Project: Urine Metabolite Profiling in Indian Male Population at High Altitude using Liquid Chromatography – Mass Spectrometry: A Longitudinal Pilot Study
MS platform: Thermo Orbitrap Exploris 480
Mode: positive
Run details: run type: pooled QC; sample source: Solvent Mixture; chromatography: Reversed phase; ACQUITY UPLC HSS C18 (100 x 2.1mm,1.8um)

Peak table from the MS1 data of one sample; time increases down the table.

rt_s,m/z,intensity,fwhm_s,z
342,306.0647,3.7e6,6,-
342,323.1097,2.8e6,5,-
342,175.1232,2.6e6,5,-
342,217.1074,2.5e6,5,-
342,474.1979,2.3e6,8,-
342,156.1021,2.2e6,5,-
343,341.1714,1.9e7,4,1
343,379.1607,1.1e7,5,1
343,343.1393,9.1e6,6,1
343,168.1022,7.0e6,5,-
343,387.1658,6.2e6,14,1
343,203.1281,5.9e6,5,-
343,401.1427,4.4e6,5,-
343,237.1238,3.5e6,4,-
343,316.1219,3.5e6,5,1
343,297.1450,3.2e6,5,-
343,319.1269,2.6e6,4,-
343,219.1132,2.1e6,5,-
344,225.1125,1.4e7,5,1
344,261.1337,1.1e7,5,1
344,318.1375,1.1e7,5,1
344,130.0655,8.1e6,4,-
344,283.1156,7.6e6,5,-
344,186.1127,6.1e6,6,-
344,326.1116,5.4e6,5,-
344,287.1032,4.6e6,4,-
344,417.1889,3.8e6,4,-
344,259.1003,3.7e6,5,-
344,327.2283,3.5e6,4,-
344,306.1916,3.3e6,5,-
344,201.1125,3.3e6,9,-
344,286.1191,3.1e6,5,-
344,305.1271,3.0e6,4,-
344,290.1967,2.8e6,7,-
344,267.1205,2.8e6,5,-
344,158.0603,2.7e6,5,-
344,162.0552,2.6e6,7,-
345,278.1603,1.8e7,5,-
345,446.2605,1.5e7,4,1
345,209.1176,7.7e6,17,-
345,407.2218,5.9e6,4,1
345,342.1918,3.9e6,10,-
345,478.2081,3.6e6,4,-
345,531.2558,3.3e6,4,-
345,290.1062,3.1e6,4,-
345,385.1864,2.4e6,9,-
345,463.2292,2.3e6,4,-
345,181.1226,2.1e6,6,-
346,330.1189,9.3e6,4,-
346,433.2665,6.9e6,4,-
346,308.1532,6.2e6,6,1
346,465.2084,4.7e6,5,-
346,192.0658,3.7e6,11,-
346,154.0865,3.6e6,7,-
346,405.1764,3.5e6,6,-
346,372.2024,2.8e6,5,-
346,427.1584,2.3e6,8,-
346,263.0953,2.3e6,12,-
347,436.1822,9.5e6,6,1
347,194.1906,8.2e6,5,-
347,344.2073,8.1e6,6,1
347,369.0823,5.3e6,4,-
347,324.1083,5.1e6,4,-
347,434.1666,5.1e6,4,-
347,232.1184,4.9e6,5,-
347,560.1805,4.8e6,7,-
347,223.0969,4.7e6,5,-
347,386.1454,4.0e6,5,-
347,369.1187,3.4e6,5,-
347,231.1131,3.3e6,4,-
347,376.1796,3.3e6,4,-
347,126.0915,3.2e6,6,-
347,401.1814,2.8e6,6,-
347,193.0862,2.8e6,5,-
347,479.1880,2.5e6,6,-
347,276.1446,2.5e6,5,-
347,281.0999,2.5e6,3,-
347,187.0968,2.4e6,6,-
348,418.1352,6.9e6,5,-
348,350.0876,6.0e6,5,-
348,340.1033,4.8e6,6,-
348,288.1810,3.3e6,5,-
348,390.1588,3.2e6,4,-
348,388.1247,2.9e6,9,-
348,303.1554,2.7e6,6,-
348,160.0759,2.6e6,4,-
348,261.1448,2.4e6,5,-
348,332.1532,2.4e6,6,-
348,225.0762,2.3e6,4,-
349,292.1582,1.9e7,5,1
349,574.1597,6.2e6,4,1
349,255.1344,2.7e6,5,-
349,250.1112,2.4e6,6,-
349,191.1433,2.3e6,11,-
350,228.1234,1.3e7,5,1
350,129.0660,1.1e7,5,-
350,267.1319,1.0e7,5,1
350,460.2398,1.0e7,5,-
350,227.1394,6.6e6,5,-
350,147.0767,5.5e6,5,-
350,433.1825,5.3e6,13,1
350,284.1497,3.7e6,5,-
350,200.1285,3.0e6,4,-
351,388.1610,1.1e7,5,1
351,304.1219,7.2e6,4,-
351,464.2499,6.7e6,5,-
351,248.1860,5.1e6,4,-
351,390.1766,4.0e6,9,1
351,404.1560,3.4e6,5,-
351,146.0603,3.2e6,5,-
351,230.1503,2.9e6,4,-
351,380.1825,2.6e6,7,-
351,366.2030,2.4e6,10,-
352,197.1175,9.7e6,6,-
352,380.1922,5.2e6,5,-
352,334.1325,3.3e6,6,-
352,314.1426,3.1e6,6,-
353,407.2217,1.1e7,4,1
353,313.1763,1.0e7,5,-
353,346.2230,9.0e6,7,-
353,466.2302,5.8e6,5,-
353,550.2517,5.5e6,4,1
353,436.2185,5.2e6,5,-
353,194.0815,4.8e6,5,-
353,164.0378,4.2e6,5,-
353,262.1112,3.8e6,7,-
353,304.1759,2.9e6,6,-
353,373.1138,2.6e6,4,-
353,327.1556,2.4e6,6,-
354,185.1175,1.4e7,6,-
354,203.1281,1.3e7,6,-
354,281.1136,1.2e7,5,1
354,184.0971,1.0e7,5,-
354,374.2002,7.8e6,5,-
354,109.0649,5.9e6,6,-
354,107.0856,5.7e6,5,-
354,430.2266,5.2e6,6,-
354,121.1013,5.2e6,5,-
354,189.0913,5.0e6,6,-
354,269.1380,4.2e6,8,-
354,439.2195,3.8e6,4,-
354,352.1033,2.8e6,6,-
354,443.1960,2.7e6,6,-
354,448.2370,2.7e6,7,-
354,244.1184,2.6e6,5,-
354,264.1269,2.6e6,4,-
354,367.2234,2.4e6,6,-
354,168.0658,2.1e6,5,-
354,479.2241,2.0e6,4,-
355,225.1126,1.9e7,5,1
355,258.1704,8.8e6,5,-
355,207.1019,8.5e6,6,-
355,306.1916,7.8e6,5,-
355,165.0912,5.6e6,26,-
355,238.1078,5.2e6,5,-
355,161.0963,4.3e6,11,-
355,179.1069,3.4e6,10,-
355,232.1547,2.8e6,4,-
355,211.1444,2.7e6,5,-
355,306.1376,2.2e6,4,-
355,839.4341,2.2e6,5,-
355,208.1336,2.1e6,4,-
356,278.1603,1.7e7,4,1
356,390.1403,9.8e6,7,-
356,428.2109,9.7e6,5,1
356,409.1866,8.0e6,4,1
356,322.1324,7.8e6,5,-
356,296.1497,7.6e6,8,1
356,302.1504,7.0e6,7,-
356,229.1438,7.0e6,5,-
356,462.2343,6.7e6,6,-
356,247.1544,6.0e6,5,-
356,446.2216,5.8e6,5,-
356,427.1970,5.5e6,9,1
356,451.1643,3.2e6,5,-
356,372.1846,2.7e6,11,-
356,214.1077,2.5e6,5,-
357,297.1449,1.7e7,5,1
357,490.2867,1.7e7,4,1
357,280.1218,1.2e7,5,-
357,239.0893,6.2e6,6,-
357,616.2257,6.1e6,4,1
357,232.1183,6.0e6,5,-
357,141.0912,4.8e6,5,-
357,217.1074,4.2e6,5,-
357,123.0806,4.2e6,6,-
357,248.0922,3.9e6,5,-
357,330.1376,3.7e6,5,-
357,155.0705,3.6e6,6,-
357,447.2240,3.2e6,6,-
357,148.0606,3.0e6,5,-
357,249.1160,2.3e6,5,-
357,354.1765,2.2e6,7,-
357,392.1922,2.1e6,6,-
358,318.2280,1.2e7,5,1
358,251.1030,5.3e6,4,-
358,320.1531,4.7e6,5,-
358,323.1242,4.5e6,5,-
358,236.0921,2.7e6,13,-
358,288.0845,2.4e6,4,-
359,172.0971,1.1e7,5,-
359,440.1018,1.1e7,4,1
359,265.1110,1.0e7,8,-
359,431.0981,8.1e6,4,1
359,314.1967,5.7e6,6,-
359,314.1174,3.4e6,4,-
359,180.1021,3.0e6,5,-
359,360.1924,2.7e6,5,-
359,130.0653,2.7e6,6,-
359,157.1225,2.5e6,6,-
359,374.2177,2.3e6,5,-
359,153.0912,2.2e6,10,-
360,374.2002,1.8e7,4,1
360,235.1696,1.2e7,5,-
360,217.1590,8.9e6,7,1
360,401.1815,5.3e6,6,1
360,354.1917,5.1e6,5,-
360,208.0971,4.8e6,5,-
360,346.2230,4.7e6,5,-
360,315.1919,4.3e6,5,-
360,388.1433,3.7e6,4,-
360,310.1652,2.3e6,8,-
360,289.1222,2.3e6,4,-
360,363.2285,2.0e6,10,-
361,201.1124,1.2e7,7,1
361,503.2133,1.1e7,5,1
361,520.2397,9.0e6,5,1
361,431.1920,7.9e6,5,1
361,155.1069,5.0e6,8,-
361,279.1345,4.0e6,5,-
361,418.1716,3.1e6,7,-
361,291.1595,2.5e6,4,-
361,448.1824,2.3e6,5,-
361,746.2875,2.2e6,5,-
361,147.0443,2.2e6,5,-
362,247.1001,1.6e7,5,1
362,230.0734,9.9e6,4,-
362,394.1715,8.3e6,6,1
362,338.0876,5.5e6,5,-
362,327.1808,5.2e6,5,-
362,118.0653,5.0e6,5,-
362,355.1142,4.5e6,5,-
362,360.0696,4.2e6,5,-
362,489.2341,3.7e6,5,-
362,232.0705,3.0e6,4,-
362,144.0446,2.6e6,5,-
362,422.2393,2.6e6,9,-
362,413.2110,2.3e6,4,-
362,382.1327,2.2e6,4,-
362,400.1432,2.1e6,5,-
362,362.2004,2.1e6,4,-
363,186.1127,1.3e7,5,-
363,300.0905,8.3e6,5,-
363,504.2660,7.6e6,5,1
363,254.1027,6.7e6,6,-
363,478.2291,4.4e6,6,1
363,403.1970,3.9e6,20,-
363,256.1184,2.7e6,7,-
363,292.1584,2.6e6,5,-
363,161.0599,2.5e6,7,-
364,329.1712,1.5e7,4,1
364,202.0866,1.4e7,5,-
364,388.1796,8.7e6,4,1
364,204.0692,7.5e6,5,-
364,344.2073,7.0e6,7,1
364,196.0607,6.4e6,6,-
364,574.1596,5.0e6,4,-
364,121.0286,4.4e6,6,-
364,107.0493,3.7e6,5,-
364,393.2392,2.7e6,6,-
364,432.1510,2.5e6,7,-
364,174.1127,2.4e6,8,-
364,394.1253,2.0e6,5,-
365,216.1597,1.4e7,5,1
365,431.2218,1.1e7,4,1
365,162.0585,5.6e6,5,-
365,197.0811,5.6e6,11,-
365,350.0877,5.4e6,6,-
365,231.1231,4.6e6,4,-
365,461.1087,4.6e6,4,-
365,179.0705,4.3e6,9,-
365,277.1109,2.8e6,7,-
365,270.1704,2.4e6,7,-
365,433.1825,2.2e6,5,-
365,159.1018,2.0e6,7,-
366,380.1823,1.1e7,6,1
366,352.1609,8.9e6,7,1
366,147.0807,6.3e6,5,-
366,222.1128,4.5e6,5,-
366,297.0908,4.2e6,4,-
366,183.1858,3.8e6,5,-
366,179.0818,3.3e6,5,-
366,193.0862,2.7e6,6,-
366,221.0812,2.4e6,6,-
366,139.1119,2.1e6,8,-
367,334.0927,1.1e7,7,1
367,380.1559,8.5e6,5,1
367,157.1225,3.3e6,5,-
367,373.1500,3.0e6,5,-
367,368.1534,2.6e6,4,-
367,574.1714,2.5e6,4,-
367,351.1655,2.1e6,5,-
367,151.0756,2.0e6,9,-
367,534.3129,1.3e7,5,1
367,518.2240,1.3e7,5,1
367,277.1186,4.9e6,5,-
367,233.1540,4.6e6,6,-
367,395.1569,2.8e6,5,-
367,304.2123,2.3e6,6,-
367,158.1178,2.2e6,5,-
368,245.1500,1.1e7,5,-
368,464.2498,7.6e6,7,1
368,431.1920,5.4e6,6,1
368,204.1233,2.7e6,5,-
368,277.1649,2.6e6,5,-
368,420.2236,2.4e6,7,-
369,424.2186,8.2e6,6,1
369,366.1765,5.2e6,7,-
369,255.1595,4.9e6,8,-
369,264.1598,4.8e6,4,-
369,556.2396,4.8e6,5,-
369,406.1717,4.4e6,5,-
369,279.1707,2.9e6,5,-
369,507.2379,2.5e6,4,1
369,173.1174,2.4e6,7,-
369,469.2067,2.2e6,14,-
370,378.1190,1.1e7,5,1
370,202.0866,9.2e6,5,-
370,242.1391,5.3e6,7,1
370,569.2712,4.4e6,4,-
370,328.1761,3.6e6,5,-
370,401.1813,3.0e6,8,-
370,391.2632,2.4e6,10,-
370,414.1953,2.2e6,5,-
371,376.1609,1.8e7,5,1
371,280.1661,1.3e7,5,1
371,183.1018,6.1e6,7,-
371,474.1979,6.0e6,5,1
371,343.1393,5.0e6,7,1
371,325.1287,5.0e6,5,-
371,383.1320,3.8e6,5,-
371,314.1603,3.7e6,6,-
371,663.3203,3.2e6,4,-
371,313.1762,3.0e6,4,-
371,360.1659,2.6e6,4,-
371,419.1668,2.6e6,7,-
371,169.0861,2.5e6,6,-
371,177.0549,2.4e6,8,-
371,245.1176,2.2e6,4,-
372,167.1069,1.5e7,6,1
372,232.1911,1.1e7,5,-
372,422.2029,1.0e7,6,1
372,361.1499,7.4e6,5,-
372,374.2002,6.9e6,4,1
372,361.1400,5.8e6,4,-
372,302.1966,5.6e6,9,1
372,548.2922,5.2e6,5,-
372,229.1437,3.9e6,7,-
372,107.0857,3.1e6,5,-
372,356.1896,2.8e6,5,-
372,423.1985,2.7e6,10,-
372,462.1438,2.7e6,4,-
372,242.1755,2.5e6,4,-
373,411.2021,8.2e6,5,1
373,325.1651,6.1e6,5,-
373,487.2184,5.6e6,4,-
373,177.0913,4.1e6,6,-
373,561.2298,3.7e6,6,-
373,181.1226,3.6e6,6,-
373,311.1858,3.1e6,4,-
373,372.1118,2.8e6,5,-
373,163.1120,2.8e6,6,-
373,292.1586,2.7e6,4,-
373,336.1577,2.7e6,5,-
374,230.0735,1.2e7,5,1
374,193.0974,1.2e7,4,-
374,429.2128,1.1e7,5,1
374,374.0852,1.0e7,4,1
374,412.1358,6.4e6,4,-
374,245.1387,4.9e6,5,-
374,252.1235,4.3e6,6,-
374,465.1626,4.2e6,4,-
374,218.0815,4.1e6,4,-
374,397.1613,3.5e6,4,-
374,390.0590,3.0e6,4,-
374,310.2018,3.0e6,4,-
374,146.0602,2.7e6,7,-
374,325.1763,2.4e6,7,-
374,174.0552,2.4e6,5,-
374,350.0877,2.3e6,4,-
374,174.1127,2.2e6,7,-
375,130.0500,1.9e7,4,-
375,392.1559,1.2e7,11,1
375,160.0759,6.5e6,8,-
375,480.1872,5.2e6,4,-
375,258.1467,4.9e6,5,-
375,266.1754,4.3e6,4,-
375,373.1500,3.9e6,4,-
375,376.1796,3.3e6,5,-
375,323.1606,2.2e6,6,-
